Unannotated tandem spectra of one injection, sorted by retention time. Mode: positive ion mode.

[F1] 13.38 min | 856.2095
> 25 %: 856.2018	373.0992	372.1029	371.1006	357.0678	355.0723	299.0614	287.0038	225.0424	224.0652
≤ 25 %: 446.1218	358.0661	297.0833	286.0075

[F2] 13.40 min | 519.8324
> 25 %: 517.8510	517.3499	509.3530	503.3042	481.2603	455.2587	453.2513	304.1950	277.2154	239.1537	188.1048	177.1016	133.0848	121.0605

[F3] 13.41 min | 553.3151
> 25 %: 553.3192	551.3156
≤ 25 %: 550.6283	550.5958	535.3347	522.3140	505.2575	385.0801	327.2061	234.0888	216.9193	178.1167	175.1185	89.0573

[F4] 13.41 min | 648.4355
> 25 %: 648.4423	581.3694	277.2197	133.0821
≤ 25 %: 645.3812	582.3765	323.7355	321.2389	233.1953	177.1265	165.0897	129.9867	121.0654	117.0885

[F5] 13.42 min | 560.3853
> 25 %: 560.3829	277.2179	133.0865	89.0562
≤ 25 %: 555.3506	547.3355	496.8119	447.2513	361.2349	321.2420	233.1901	210.1181	191.1069	177.1120

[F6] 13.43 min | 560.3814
> 25 %: 560.3798	89.0562
≤ 25 %: 553.8783	545.3652	515.3517	503.0698	447.2593	393.2069	277.2167	233.1925	221.1353	210.1217	177.1125	121.0642

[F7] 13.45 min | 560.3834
> 25 %: 560.3875
≤ 25 %: 520.3400	447.2560	403.2382	277.2214	263.1977	261.1827	221.1360	177.1074	166.0863	165.0897	133.0804	131.0658	89.0558

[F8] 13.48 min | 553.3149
> 25 %: 553.3182	551.3226
≤ 25 %: 551.5513	551.2673	550.6270	494.3291	456.2621	223.1542	216.9300	215.9963	200.8602	184.8918	179.9729	152.1452

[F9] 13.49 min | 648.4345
> 25 %: 648.4309	581.3658	503.1071	225.0421	221.1405	133.0845
≤ 25 %: 645.3699	582.3750	356.0798	321.2507	291.2243	215.1571	121.0597	89.0537

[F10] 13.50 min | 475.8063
> 25 %: 467.2915	459.2810	451.2177	411.2429	409.2409	364.1753	326.2038	298.1683	221.1354	210.1161	209.9426	133.0851	89.0568	80.0487

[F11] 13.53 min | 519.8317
> 25 %: 511.3149	508.8313	503.3075	472.3340	277.2171	254.1433	226.9586	221.1301	190.8980	177.1103	134.0893	133.0828	89.0570	87.0380

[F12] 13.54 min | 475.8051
> 25 %: 467.2877	464.8185	459.2836	415.2632	411.7271	411.2323	400.2325	326.2032	278.2192	277.2167	233.1884	177.1093	133.0820	89.0553

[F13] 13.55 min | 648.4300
> 25 %: 648.4375	581.3616	277.2123	233.1928	133.0811	89.0543
≤ 25 %: 646.4772	645.3663	581.3182	344.9750	302.7010	245.1047	225.0580	177.1105

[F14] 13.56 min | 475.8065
> 25 %: 467.2926	459.2787	451.2256	407.2020	277.2106	177.1126	149.0932	144.0734	133.0845	121.0599	113.1291	89.0558	87.0431
≤ 25 %: 474.2962

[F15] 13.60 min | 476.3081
> 25 %: 467.7964	467.2925	459.2819	265.1665	254.1420	221.1358	188.1025	177.1105	149.0933	133.0809	121.0667	89.0567
≤ 25 %: 392.2462	233.1322

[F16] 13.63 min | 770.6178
> 25 %: 770.6207	283.2653
≤ 25 %: 714.4459	713.4434	581.3515	537.3403	285.2714	284.2686	277.2161	233.1939	147.0771

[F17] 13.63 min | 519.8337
> 25 %: 519.8328	517.8643	517.3625	511.3275	508.8358	503.3054	452.7725	277.2191	234.1916	233.1942	210.1260	177.1137	133.0838	89.0571

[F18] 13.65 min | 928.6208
> 25 %: 928.6268	758.4764	757.4771
≤ 25 %: 911.6095	801.5390	759.4807	669.4358	277.2138	233.1924	160.0983	133.0826	126.9799	89.0542	87.0427

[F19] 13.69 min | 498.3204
> 25 %: 495.3209
≤ 25 %: 496.3250	494.3220	489.2985	487.3390	433.7495	433.2486	431.2594	254.1416	243.1520	233.1897	147.0802	133.0822	121.0624

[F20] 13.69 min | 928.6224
> 25 %: 928.6204	758.4757	757.4736
≤ 25 %: 926.6248	911.6273	759.4654	757.3994	625.3958	277.2174	233.2041	133.0864	121.0607	113.0554	89.0556

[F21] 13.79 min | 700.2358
> 25 %: 445.1230	372.1056	371.1014	359.0291	355.0713	299.0637	285.0105	225.0435	223.0642
≤ 25 %: 446.1289	373.0976	356.0718	297.0836	226.0443

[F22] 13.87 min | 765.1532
> 25 %: 765.1583	373.1034	372.1045	371.1014	356.0698	300.0695	299.0662	285.0085	281.0480	226.0427	225.0438	223.0611
≤ 25 %: 625.3915	359.0354

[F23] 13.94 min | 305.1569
> 25 %: 305.1574
≤ 25 %: 303.1837	303.1418	212.2339	173.1284	158.9549	113.0520

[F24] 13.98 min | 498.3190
> 25 %: 495.3186
≤ 25 %: 496.3224	495.2449	489.8077	431.2613	430.7617	321.2535	226.9499	221.1420	188.1032	177.1113	134.0849	133.0923	121.0634

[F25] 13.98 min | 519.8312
> 25 %: 519.8297	517.3503	511.8343	511.3106	509.3385	503.3036	455.2548	348.2283	234.1896	166.0877	165.0906	133.0862	121.0604	89.0536

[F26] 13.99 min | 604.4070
> 25 %: 604.4075	537.3378	89.0566
≤ 25 %: 601.2881	585.3361	381.2220	361.2415	278.2390	256.2036	233.1893	232.1263	162.9902	144.0724	121.0643

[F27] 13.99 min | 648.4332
> 25 %: 648.4338	581.3718	233.1936
≤ 25 %: 582.3428	397.2302	321.2234	277.2215	178.1188	177.1168	147.0836	134.1026	134.0656	131.0623	99.0782

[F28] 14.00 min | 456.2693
> 25 %: 456.2690
≤ 25 %: 453.2285	390.2086	389.7181	389.2107	298.1673	292.1656	282.1765	227.1230	195.9691	183.1011	177.1098	133.0804	89.0555

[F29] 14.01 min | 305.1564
> 25 %: 305.1585
≤ 25 %: 303.1946	303.1357	236.1648	128.9563	80.9456

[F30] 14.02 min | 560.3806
> 25 %: 560.3834	177.1109
≤ 25 %: 515.3464	326.8972	309.1925	298.1686	277.2172	254.1395	234.1980	209.1171	158.9650	133.0842	90.9682	89.0577

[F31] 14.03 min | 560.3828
> 25 %: 560.3809	456.2714	277.2192	133.0832	89.0551
≤ 25 %: 515.3620	493.3083	403.2364	315.1760	295.8799	243.1536	233.1944	209.1145	175.0957

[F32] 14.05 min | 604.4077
> 25 %: 604.4048	537.3423
≤ 25 %: 601.3582	599.8709	591.3640	559.3994	538.3384	322.2317	278.2165	203.1272	161.0891	121.0611	119.0456	89.0548

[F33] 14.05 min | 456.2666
> 25 %: 456.2722
≤ 25 %: 453.7939	445.7771	445.2744	407.1984	405.2665	393.2144	329.1959	283.6955	225.1313	210.1212	200.9472	162.9944	147.0768

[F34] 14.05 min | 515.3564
> 25 %: 508.8365	478.2806	456.2735	453.2789	452.7768	403.2314	359.2065	301.1147	277.2196	233.1878	191.1045	165.0849	121.0607	115.0539

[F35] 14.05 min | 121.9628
> 25 %: 121.9617
≤ 25 %: 122.1938	121.0661

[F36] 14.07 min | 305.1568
> 25 %: 305.1584
≤ 25 %: 303.1443	256.9596	236.1624	212.2380	178.9012	134.9558	118.9683	82.9349

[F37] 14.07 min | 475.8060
> 25 %: 473.3277	467.2937	464.8152	459.2823	298.1640	278.2153	276.1572	232.1336	226.1317	200.9526	188.1018	133.0833	121.0643	89.0543

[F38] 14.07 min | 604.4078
> 25 %: 604.4081	537.3278	233.1895
≤ 25 %: 602.8913	539.3516	538.3361	471.3316	405.2457	303.1436	277.2032	255.1524	234.1940	177.1037	155.0162

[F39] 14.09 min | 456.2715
> 25 %: 456.2704
≤ 25 %: 454.3077	448.3672	435.2346	392.7662	387.1997	333.0114	288.9860	227.1441	188.1066	163.9964	158.9601	117.0697	90.9709

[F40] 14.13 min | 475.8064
> 25 %: 467.3004	459.2795	411.2314	363.1816	276.1546	233.1922	133.0831	129.9967	89.0562
≤ 25 %: 412.2382	389.2255	326.2209	260.8995	232.1280

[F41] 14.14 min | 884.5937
> 25 %: 884.5928
≤ 25 %: 868.5742	867.5728	757.4639	715.4506	714.4433	713.4453	277.2146	259.2037	233.1916	147.0781	135.0694	133.0837	89.0554

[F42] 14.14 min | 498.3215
> 25 %: 496.3226	495.3218
≤ 25 %: 494.3189	489.8084	486.8156	431.2554	430.7712	345.7554	233.1901	226.9528	221.1342	147.0786	131.0662	89.0562

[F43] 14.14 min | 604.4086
> 25 %: 604.4025	537.3466	277.2153	233.1873
≤ 25 %: 591.3554	538.3400	500.2986	272.9280	234.1952	178.1135	177.1096	147.0803	134.0848	121.0609

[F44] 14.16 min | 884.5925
> 25 %: 884.5945	713.4447	311.2954
≤ 25 %: 867.5734	715.4588	714.4473	312.3033	277.2141	233.1888	221.1385	177.1091	165.0905	133.0824	89.0543

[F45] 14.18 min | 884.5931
> 25 %: 884.5994	311.2939
≤ 25 %: 867.5555	757.4597	714.4474	713.4461	625.3988	312.3008	277.2189	233.1888	133.0854	121.0622	90.9730	89.0563

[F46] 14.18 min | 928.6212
> 25 %: 928.6233	757.4708
≤ 25 %: 912.6030	911.5915	802.4952	801.5013	759.4783	758.4846	625.3909	325.9579	311.2951	277.2162	233.1924	89.0527

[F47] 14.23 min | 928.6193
> 25 %: 928.6194	757.4732
≤ 25 %: 911.5905	801.4982	759.4812	758.4655	581.3633	559.5180	311.2901	277.2166	233.1912	133.0878	121.0609	89.0554

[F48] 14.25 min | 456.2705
> 25 %: 456.2699
≤ 25 %: 454.2162	453.1995	445.2836	423.2534	389.7220	363.2017	323.1696	247.1399	233.1928	223.1215	221.1107	177.1154	147.0761

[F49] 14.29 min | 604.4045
> 25 %: 604.4095	121.0621
≤ 25 %: 601.5684	601.3452	596.8940	537.3229	344.9804	339.1405	277.2136	265.9637	234.1893	233.1772	150.0697	89.0548

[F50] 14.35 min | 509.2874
> 25 %: 509.2928	507.2957
≤ 25 %: 498.9579	478.2938	450.7289	437.8138	399.9206	344.1309	254.1435	200.8738	184.8825	178.1092	129.9851	82.9410

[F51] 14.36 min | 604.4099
> 25 %: 604.4073
≤ 25 %: 601.3267	538.3489	538.3289	537.3386	521.6232	500.3102	321.2500	233.1937	221.1450	210.1201	177.1143	165.0904	147.0764

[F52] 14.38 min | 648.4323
> 25 %: 648.4345	581.3623	226.9536
≤ 25 %: 645.3710	633.5562	582.3662	566.8412	500.8133	449.7588	233.1994	231.0808	165.0883	148.0869	89.0543

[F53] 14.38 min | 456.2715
> 25 %: 456.2684
≤ 25 %: 453.7927	445.2833	389.7111	389.2213	315.1774	246.1048	233.1981	226.1142	188.1039	178.0800	166.0896	133.0819	89.0578

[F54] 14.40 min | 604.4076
> 25 %: 604.4055	537.3350
≤ 25 %: 601.3625	320.1829	279.1615	243.1529	233.1958	221.1375	177.1139	162.9977	147.0762	133.0850	121.0602	94.0261

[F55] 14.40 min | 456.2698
> 25 %: 456.2719	389.2191
≤ 25 %: 454.2160	446.2741	446.0426	445.2725	254.1491	233.1903	218.9196	211.1262	210.1191	188.1012	121.0605	89.0577

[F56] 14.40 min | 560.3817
> 25 %: 560.3835	493.3131	226.9508	177.1125	133.0842
≤ 25 %: 552.8662	500.3052	447.2737	365.2746	304.1945	277.2196	233.1899	221.1365	121.0593

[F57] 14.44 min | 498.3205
> 25 %: 495.3206
≤ 25 %: 496.3210	494.3151	451.2341	433.7523	433.2443	276.1539	233.1929	226.9496	177.1120	175.0938	166.0888	158.9606	133.0854

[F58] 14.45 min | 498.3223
> 25 %: 495.3208
≤ 25 %: 496.3213	494.3152	489.8112	489.2990	487.3268	486.8345	433.2415	430.7718	315.1731	226.9522	177.1157	133.0847	89.0572

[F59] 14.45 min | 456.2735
> 25 %: 456.2694
≤ 25 %: 454.1931	453.7937	453.3055	453.2430	445.2962	389.2155	326.2088	320.1791	277.2251	271.1569	254.1416	210.1143	133.0853

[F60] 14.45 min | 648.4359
> 25 %: 648.4312	582.3735	581.3666
≤ 25 %: 645.3694	643.3962	603.4232	346.2375	235.9817	233.1887	227.0986	216.9288	177.1084	133.0912	121.0644

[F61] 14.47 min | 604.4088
> 25 %: 604.4095	537.3362	277.2162
≤ 25 %: 500.7987	434.8741	265.9048	233.1932	209.1166	168.0993	165.0864	163.1158	149.0954	133.0854	87.0405

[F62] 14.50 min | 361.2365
> 25 %: 361.2376
≤ 25 %: 359.2534	359.2255	338.8568	305.1585	301.1263	300.0922	287.1552	226.9502	222.9703	158.9660	153.0052	107.9630	90.9728

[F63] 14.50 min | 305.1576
> 25 %: 305.1581
≤ 25 %: 303.1399	237.9914	212.2372	90.9689

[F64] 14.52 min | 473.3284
> 25 %: 467.2893	465.3194	459.2790	409.2556	408.7525	359.2137	277.2076	276.1530	233.1900	221.1396	200.9514	147.0817	133.0863	89.0567

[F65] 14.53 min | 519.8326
> 25 %: 517.3066	511.3174	509.3381	503.3052	500.8297	455.7616	455.2536	265.1599	254.1448	221.1369	177.1088	165.0945	133.0812	89.0540

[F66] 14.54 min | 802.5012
> 25 %: 802.4998
≤ 25 %: 799.5457	798.5514	781.5288	669.4182	551.2992	479.2501	287.1443	271.1474	262.1020	235.1937	226.9521	199.0932	183.0993

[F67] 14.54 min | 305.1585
> 25 %: 305.1566
≤ 25 %: 303.1444	259.0859	212.2400

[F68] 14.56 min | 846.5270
> 25 %: 846.5274
≤ 25 %: 844.5615	843.5648	842.5733	617.5061	611.3318	507.2776	419.2297	375.2028	331.1741	226.9543	199.1035	185.0786	171.0629

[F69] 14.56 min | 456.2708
> 25 %: 456.2749
≤ 25 %: 454.3061	451.2659	445.7944	445.2777	389.7158	389.2176	282.1815	277.2389	210.1193	188.1053	133.0829	113.1273	82.9436

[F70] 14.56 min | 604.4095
> 25 %: 604.4017	226.9546	177.1099	158.9612	133.0851
≤ 25 %: 593.8434	593.3417	587.3785	537.3450	298.1686	277.2145	254.1423	210.1183	200.9515

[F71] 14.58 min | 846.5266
> 25 %: 846.5245
≤ 25 %: 843.5687	843.5170	842.5743	775.4283	773.4457	375.1976	278.2183	271.1412	243.1191	226.9503	215.0891	177.1108	171.0604

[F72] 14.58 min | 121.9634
> 25 %: 121.9634
≤ 25 %: 94.0595

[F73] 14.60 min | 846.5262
> 25 %: 846.5271
≤ 25 %: 843.5707	842.5686	773.4189	713.4401	596.3302	595.3336	287.1444	278.2179	259.1153	243.1151	226.9523	133.0812	89.0545

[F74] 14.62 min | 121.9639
> 25 %: 121.9634
≤ 25 %: 94.0601

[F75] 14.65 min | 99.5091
> 25 %: 97.0065
≤ 25 %: 98.0072	90.9446	88.9954	88.0008	83.9937

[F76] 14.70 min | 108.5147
> 25 %: 96.0056	86.9995	85.0006
≤ 25 %: 104.9891	104.8586	96.1329	88.0011	86.0008

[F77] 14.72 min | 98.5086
> 25 %: 96.0062	87.0001
≤ 25 %: 97.0046	93.0734	90.9421	89.0010	88.9480	87.9989	78.9957	77.9953	76.9949

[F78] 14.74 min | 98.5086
> 25 %: 96.0062	87.0005
≤ 25 %: 97.0057	95.9773	95.0112	94.9655	90.9446	88.0042	78.9924	77.9916

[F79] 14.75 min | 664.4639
> 25 %: 664.4689	647.4413
≤ 25 %: 648.4454	563.5884	560.9216	499.7638	277.2177	250.9405	233.1851	219.1282	147.0365	133.0897	89.0547	87.0418

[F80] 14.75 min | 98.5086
> 25 %: 96.0049	87.0003
≤ 25 %: 97.0038	93.9313	90.9446	88.0014	87.0471	86.0019	77.9940

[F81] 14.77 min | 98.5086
> 25 %: 96.0067	87.0004
≤ 25 %: 97.0051	90.0040	88.9978	88.0197	87.9982	87.0764	86.8756

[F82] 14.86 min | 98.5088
> 25 %: 96.0063	87.0000
≤ 25 %: 90.9435	88.0016	77.9956

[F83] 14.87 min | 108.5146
> 25 %: 96.0055	87.0002
≤ 25 %: 105.0124	104.0091	100.9398	99.9443	99.0054	95.9814	95.9182	95.0076	90.9479	86.9752	86.0019	77.9938

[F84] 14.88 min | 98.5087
> 25 %: 96.0055	87.0001
≤ 25 %: 88.9474	86.0028	77.9945

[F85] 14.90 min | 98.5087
> 25 %: 96.0059	87.0003
≤ 25 %: 97.0067	95.0059	90.9430	77.9932

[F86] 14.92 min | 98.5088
> 25 %: 96.0056	87.0005
≤ 25 %: 97.0067	95.0087	90.9448	88.0066	86.0009	77.9945

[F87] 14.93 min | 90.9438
> 25 %: 88.0185	87.0014
≤ 25 %: 88.0014	86.0020	78.0763

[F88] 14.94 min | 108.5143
> 25 %: 96.0059	87.0005
≤ 25 %: 105.0107	99.0069	98.0090	95.0067	86.0023	77.9990

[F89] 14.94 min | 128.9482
> 25 %: 128.9491
≤ 25 %: 124.9512	123.9442	116.9391	115.9424	107.9498	97.0139	90.9419	84.0752

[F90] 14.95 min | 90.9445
> 25 %: 87.0011
≤ 25 %: 90.9428	87.9979	83.9918	78.9975	77.9943

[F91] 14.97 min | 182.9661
> 25 %: 159.9659	141.9552
≤ 25 %: 177.9771	163.9411	153.9504	148.9762	144.9673	124.9523	122.9531	112.9457	108.9538	100.9378	90.9446	88.9277

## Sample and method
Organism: Citrus sinensis
Mass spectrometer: maXis 4G
Study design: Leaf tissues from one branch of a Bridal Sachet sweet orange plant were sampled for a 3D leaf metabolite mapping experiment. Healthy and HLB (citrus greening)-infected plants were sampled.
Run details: material: leaf; extract: ethanol (100%)
Study: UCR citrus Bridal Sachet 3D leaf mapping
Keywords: citrus, orange, HLB, greening, leaf
Repository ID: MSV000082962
